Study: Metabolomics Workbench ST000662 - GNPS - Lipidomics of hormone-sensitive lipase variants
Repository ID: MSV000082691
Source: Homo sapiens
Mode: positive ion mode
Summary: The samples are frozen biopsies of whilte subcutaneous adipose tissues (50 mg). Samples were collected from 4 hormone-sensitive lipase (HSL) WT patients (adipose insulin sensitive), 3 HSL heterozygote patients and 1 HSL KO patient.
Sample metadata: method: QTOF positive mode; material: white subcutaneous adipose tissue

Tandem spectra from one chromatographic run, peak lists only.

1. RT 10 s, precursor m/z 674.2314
674.231 24
616.178 100
614.182 25
557.164 4

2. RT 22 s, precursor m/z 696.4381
696.438 100
679.418 17
598.676 27
516.671 28
500.699 30
318.918 16
292.875 30
270.829 18
268.832 22
112.897 17

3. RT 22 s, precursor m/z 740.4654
740.464 100
723.436 24
642.687 18
642.486 17
560.691 16
544.709 22
308.852 15
294.874 16
292.875 20
136.940 15

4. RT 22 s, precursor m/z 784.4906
784.492 43
686.786 38
604.781 52
588.805 100
506.804 42
490.826 64
310.847 53
308.851 33
294.873 34
292.875 33

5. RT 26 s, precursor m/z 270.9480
270.948 100
254.167 6
254.151 4
239.118 3
211.127 2
172.911 3
131.036 2
114.892 2
112.898 16
109.102 2

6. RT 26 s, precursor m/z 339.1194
339.122 100
321.143 3
294.970 4
278.957 4
256.967 7
256.079 3
241.082 4
178.874 6
176.873 6
96.926 3

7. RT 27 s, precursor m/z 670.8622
670.870 61
653.386 100
639.280 15
616.167 15
611.289 25
572.892 28
528.802 20
474.751 16
392.909 40
176.876 20

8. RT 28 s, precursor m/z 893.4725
893.474 100
890.627 1
876.581 4
875.506 2
833.369 4
749.382 1
711.434 26
711.384 1
176.880 1

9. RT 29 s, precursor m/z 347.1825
347.183 100
315.136 5
302.947 4
297.247 6
294.213 5
283.112 8
279.236 7
275.175 5
249.077 7
59.063 7

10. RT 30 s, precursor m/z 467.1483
467.148 100
449.229 2
369.121 2
313.108 1
273.146 8
273.105 2
270.951 2
241.127 1
195.035 4
59.063 2

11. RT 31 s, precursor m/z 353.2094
353.213 100
336.255 6
335.273 7
335.222 11
317.239 7
293.005 21
270.951 14
270.115 6
232.982 22
59.066 8

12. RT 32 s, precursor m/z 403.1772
403.173 49
394.792 39
385.307 15
385.163 26
371.164 15
283.118 47
267.124 15
265.106 16
249.112 15
119.050 100
